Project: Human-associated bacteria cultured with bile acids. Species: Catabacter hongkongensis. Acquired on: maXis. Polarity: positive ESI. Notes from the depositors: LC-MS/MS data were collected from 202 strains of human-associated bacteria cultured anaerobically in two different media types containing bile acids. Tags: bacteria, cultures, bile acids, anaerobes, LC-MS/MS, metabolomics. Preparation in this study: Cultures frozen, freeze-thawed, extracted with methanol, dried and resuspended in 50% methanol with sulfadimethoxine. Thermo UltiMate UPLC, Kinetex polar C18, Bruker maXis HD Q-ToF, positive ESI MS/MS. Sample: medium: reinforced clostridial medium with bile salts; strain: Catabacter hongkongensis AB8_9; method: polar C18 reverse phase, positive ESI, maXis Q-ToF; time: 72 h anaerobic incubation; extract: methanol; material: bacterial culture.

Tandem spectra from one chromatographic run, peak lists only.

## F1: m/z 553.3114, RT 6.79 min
419.2547	100
420.2562	23
507.3048	18
421.2608	4

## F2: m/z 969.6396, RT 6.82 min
507.3054	100
419.2546	37
508.3102	27
420.2610	9
509.3136	5
485.3253	4

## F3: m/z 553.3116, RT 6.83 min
419.2537	100
420.2587	24
507.3013	10
508.3033	6
550.6281	4

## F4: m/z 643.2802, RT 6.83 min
419.2545	100
507.3050	58
420.2586	18
508.3076	17
575.2798	8
421.2574	5
200.9548	4

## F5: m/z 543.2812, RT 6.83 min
200.9510	100
419.2511	99
485.3232	47
420.2613	28
486.3322	26
80.9472	23
226.9517	17
421.2567	16
90.9756	15
397.2763	15
260.7593	12
306.9538	11
540.5311	11
168.1730	9
395.2897	9
539.4936	8
364.2776	8
260.8573	7
158.9655	7
347.1566	7
398.2705	7
397.3480	7
429.2989	7
159.0764	6
162.9410	6
397.8309	6
479.2517	6
264.8812	6

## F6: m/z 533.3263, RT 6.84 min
397.2694	100
531.3922	33
533.3207	31
398.2792	25
90.9764	24
128.9552	13
159.0463	12
184.8881	12
399.2730	10
226.9557	10
190.9240	10
201.9545	9
438.2617	8
473.2047	8
430.3091	8
401.2181	7
517.3030	7
188.1161	7
524.9292	7
306.2645	6
216.9168	6
313.2607	6
400.9000	6
435.2749	6
158.9688	5
179.1055	5
312.2953	5
327.1992	5

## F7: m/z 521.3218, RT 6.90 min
419.2548	100
420.2568	40
521.3206	13
184.8921	10
252.8764	8
401.2506	7
419.2105	5
237.1484	5
457.3342	4
265.0123	4
158.9729	4

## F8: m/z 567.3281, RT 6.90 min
419.2552	100
420.2547	23
226.9526	15
521.3217	13
158.9634	7
90.9764	5
522.3229	4

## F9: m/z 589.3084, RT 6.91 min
419.2562	100
420.2606	39
521.3188	29
522.3323	13
589.3047	4

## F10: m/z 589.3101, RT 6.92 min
419.2515	100
420.2472	17
521.3155	10
184.8864	7
421.2537	6
90.9764	5
587.3157	5
252.8785	5

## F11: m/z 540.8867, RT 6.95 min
200.9526	100
311.2947	40
256.2623	38
283.2615	14
284.2942	14
312.2939	9
257.2696	9
336.9205	7
453.2656	6
205.0978	6
135.0013	5
402.2408	5
336.9542	5
297.0034	5
538.3438	4
201.9515	4
504.3480	4
500.9882	4
538.2846	4
117.0903	4

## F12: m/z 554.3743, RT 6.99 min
226.9492	100
216.9265	91
80.9477	60
283.2676	37
552.6366	34
552.2614	32
551.6212	31
419.2573	30
218.9170	29
310.8273	28
187.1497	27
284.8601	26
395.3595	25
158.9658	25
181.1046	25
387.1930	25
507.3217	25
200.9626	24
539.3759	22
147.0770	20
183.1544	20
269.3015	20
505.2475	20
353.2681	20
487.1010	20
512.9924	20
95.0874	19
322.9132	19

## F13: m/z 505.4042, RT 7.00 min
184.8881	100
252.8755	49
502.3740	27
240.2303	25
419.2615	19
339.1985	12
254.2471	11
503.3750	11
137.0558	11
431.2537	11
438.2090	11
189.0149	10
158.9608	10
198.9671	9
113.0684	9
120.9882	9
264.9141	8
270.8907	8
437.1987	8
441.2129	8
182.8897	7
315.2227	7
151.1461	7
267.1702	7
83.0628	7
371.1624	6
314.2191	6
461.2791	6
